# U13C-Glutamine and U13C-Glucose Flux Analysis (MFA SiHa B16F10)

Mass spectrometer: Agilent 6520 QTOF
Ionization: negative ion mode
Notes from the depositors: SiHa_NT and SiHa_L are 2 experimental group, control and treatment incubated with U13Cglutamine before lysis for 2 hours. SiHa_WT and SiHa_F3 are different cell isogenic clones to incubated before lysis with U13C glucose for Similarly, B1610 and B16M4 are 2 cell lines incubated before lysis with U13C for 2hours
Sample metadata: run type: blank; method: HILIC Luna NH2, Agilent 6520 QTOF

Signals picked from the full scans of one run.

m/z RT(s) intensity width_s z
475.307 1355 1.1e3 17 -
576.820 1356 1.2e3 32 -
404.976 1356 9.9e2 67 -
829.764 1356 9.7e2 10 -
983.005 1356 9.7e2 90 -
516.854 1357 2.0e3 15 -
883.753 1357 9.6e2 99 1
195.037 1358 1.7e3 38 -
486.876 1358 1.2e3 19 -
986.723 1358 1.0e3 106 -
496.837 1358 9.4e2 10 -
358.882 1359 1.9e3 200 -
361.905 1359 1.5e3 11 -
680.797 1359 1.2e3 118 -
235.925 1359 1.1e3 18 -
452.832 1359 1.0e3 37 -
177.044 1360 1.5e3 5 -
297.029 1360 1.5e3 89 -
734.774 1360 1.1e3 67 1
356.001 1360 1.0e3 39 -
345.016 1361 2.0e3 71 -
196.995 1361 1.7e3 17 -
252.923 1361 1.1e3 14 -
880.023 1361 9.8e2 136 -
563.858 1362 1.7e3 34 -
663.787 1362 1.2e3 86 -
421.867 1363 1.2e3 114 -
504.836 1363 1.0e3 97 -
330.908 1363 9.8e2 54 -
594.783 1364 1.7e3 77 -
272.883 1364 1.4e3 12 -
313.901 1364 1.2e3 54 -
392.852 1364 1.1e3 4 -
378.907 1364 1.1e3 7 -
516.847 1365 1.9e3 25 -
332.887 1366 1.3e3 9 -
361.901 1367 1.5e3 13 -
778.778 1367 1.5e3 73 -
314.887 1368 1.9e3 37 -
881.750 1368 1.2e3 114 -
498.850 1368 1.1e3 45 -
863.745 1369 1.7e3 410 -
116.964 1369 1.2e3 20 -
296.889 1369 1.0e3 17 -
313.989 1370 1.1e3 85 -
313.904 1370 1.1e3 13 -
503.839 1371 1.4e3 76 -
355.994 1372 1.1e3 8 -
741.758 1372 9.2e2 17 -
442.016 1373 1.6e3 26 -
256.961 1373 1.2e3 26 -
270.943 1373 1.1e3 17 -
271.097 1373 1.0e3 7 -
444.870 1373 1.0e3 20 -
909.745 1373 9.6e2 9 -
452.822 1374 1.2e3 12 -
866.738 1374 1.0e3 15 -
324.952 1374 1.0e3 16 -
357.999 1375 1.1e3 50 -
437.969 1375 1.1e3 15 -
763.768 1375 1.0e3 70 -
320.889 1376 1.9e3 47 -
968.726 1377 1.0e3 10 -
498.857 1377 9.7e2 14 -
685.795 1378 1.2e3 14 -
665.812 1378 1.1e3 36 -
735.777 1378 9.4e2 18 -
116.966 1379 1.1e3 29 -
485.885 1380 1.2e3 18 -
235.924 1380 1.1e3 21 -
261.131 1381 9.6e2 12 -
314.986 1381 9.3e2 9 -
294.989 1382 1.4e3 18 -
444.875 1382 1.1e3 21 -
728.789 1382 1.0e3 16 -
404.981 1382 1.0e3 20 -
734.780 1383 1.1e3 16 -
716.766 1383 9.4e2 100 -
478.840 1384 1.6e3 44 -
272.885 1384 1.5e3 26 -
195.039 1384 1.2e3 7 -
157.949 1384 1.1e3 72 -
318.154 1384 9.8e2 15 -
882.750 1387 1.6e3 63 -
522.843 1387 1.2e3 44 -
485.880 1388 1.3e3 77 -
698.786 1388 1.1e3 31 -
372.967 1389 2.0e3 29 -
271.093 1389 9.4e2 26 -
150.936 1389 9.3e2 27 -
256.964 1390 1.2e3 10 -
360.933 1390 1.1e3 24 -
138.983 1390 9.3e2 10 -
193.055 1391 1.6e3 11 -
666.818 1391 1.4e3 8 -
625.822 1391 1.3e3 80 -
272.941 1391 9.8e2 6 -
438.964 1391 9.4e2 26 -
296.890 1392 1.2e3 7 -
866.742 1392 1.1e3 191 -
318.150 1393 1.1e3 81 -
967.716 1393 1.1e3 153 -
291.102 1393 9.4e2 37 -
176.938 1394 1.5e3 21 -
554.814 1394 1.2e3 10 -
313.992 1394 1.2e3 15 -
625.825 1394 9.9e2 16 -
563.855 1395 1.7e3 67 -
553.820 1395 1.5e3 79 -
498.850 1395 1.2e3 25 -
320.887 1396 2.0e3 21 -
664.784 1396 1.5e3 10 -
294.989 1396 1.3e3 7 -
270.941 1396 1.2e3 31 -
829.764 1396 1.1e3 34 -
254.021 1396 1.0e3 10 -
450.943 1396 9.6e2 30 -
908.748 1397 1.4e3 171 -
417.875 1397 1.3e3 56 -
763.767 1397 1.0e3 63 -
516.846 1399 1.8e3 12 -
176.942 1399 1.3e3 13 -
272.945 1399 1.2e3 29 -
649.818 1399 1.1e3 52 -
666.823 1399 1.1e3 13 -
820.733 1399 9.5e2 20 -
272.885 1400 1.5e3 22 -
728.795 1400 1.4e3 64 -
698.789 1400 1.1e3 10 -
564.853 1400 1.1e3 9 -
138.986 1400 9.3e2 7 -
334.144 1401 1.0e3 29 -
883.751 1401 9.5e2 87 -
334.148 1402 1.1e3 14 -
378.911 1402 1.0e3 53 -
806.772 1403 1.2e3 129 -
195.035 1404 1.5e3 117 -
350.917 1405 1.7e3 110 -
372.968 1405 1.6e3 7 -
907.751 1405 1.2e3 24 -
674.803 1405 1.2e3 88 -
788.766 1405 1.0e3 55 -
779.777 1405 1.0e3 31 -
363.897 1406 9.5e2 18 -
564.840 1406 9.5e2 4 -
448.987 1407 1.1e3 31 -
659.794 1407 1.0e3 41 -
338.064 1407 9.7e2 8 -
486.874 1408 1.1e3 49 -
193.059 1410 1.9e3 37 -
361.904 1410 1.7e3 84 -
373.868 1411 1.6e3 61 -
296.884 1411 1.5e3 32 -
779.773 1411 9.7e2 21 -
314.880 1412 1.8e3 6 -
582.813 1412 1.3e3 80 -
138.984 1412 1.1e3 18 -
357.999 1412 1.1e3 31 -
191.021 1412 9.9e2 16 -
620.826 1413 1.7e3 60 -
452.828 1413 1.6e3 29 -
272.888 1413 1.4e3 6 -
444.870 1413 1.2e3 14 -
404.976 1413 1.0e3 50 -
830.766 1413 9.8e2 72 1
462.968 1413 9.7e2 17 -
444.956 1414 1.8e3 130 -
778.777 1414 1.7e3 145 -
708.787 1414 1.5e3 162 -
168.967 1414 1.5e3 22 -
256.961 1414 1.4e3 40 -
437.972 1414 1.1e3 118 -
702.802 1415 1.9e3 219 1
881.750 1415 1.2e3 140 -
146.029 1415 1.2e3 64 -
435.974 1415 9.4e2 102 -
332.888 1416 1.8e3 22 -
598.825 1416 1.5e3 28 -
968.716 1416 1.2e3 176 -
417.871 1416 1.2e3 30 -
716.770 1416 1.1e3 12 -
665.806 1416 1.1e3 15 -
641.788 1416 1.0e3 53 -
602.819 1416 9.4e2 15 -
685.790 1417 1.4e3 104 -
116.964 1417 1.3e3 74 -
666.817 1417 1.1e3 57 -
150.937 1417 1.1e3 29 -
788.760 1417 1.0e3 49 -
478.839 1418 1.8e3 28 -
663.784 1418 1.1e3 172 -
271.091 1418 1.1e3 41 -
486.876 1418 9.9e2 15 -
374.858 1419 1.7e3 30 -
423.865 1419 1.1e3 22 -
890.737 1419 1.1e3 172 -
270.940 1419 1.0e3 33 -
313.902 1420 1.7e3 66 -
665.815 1420 1.2e3 7 -
215.915 1420 1.1e3 31 -
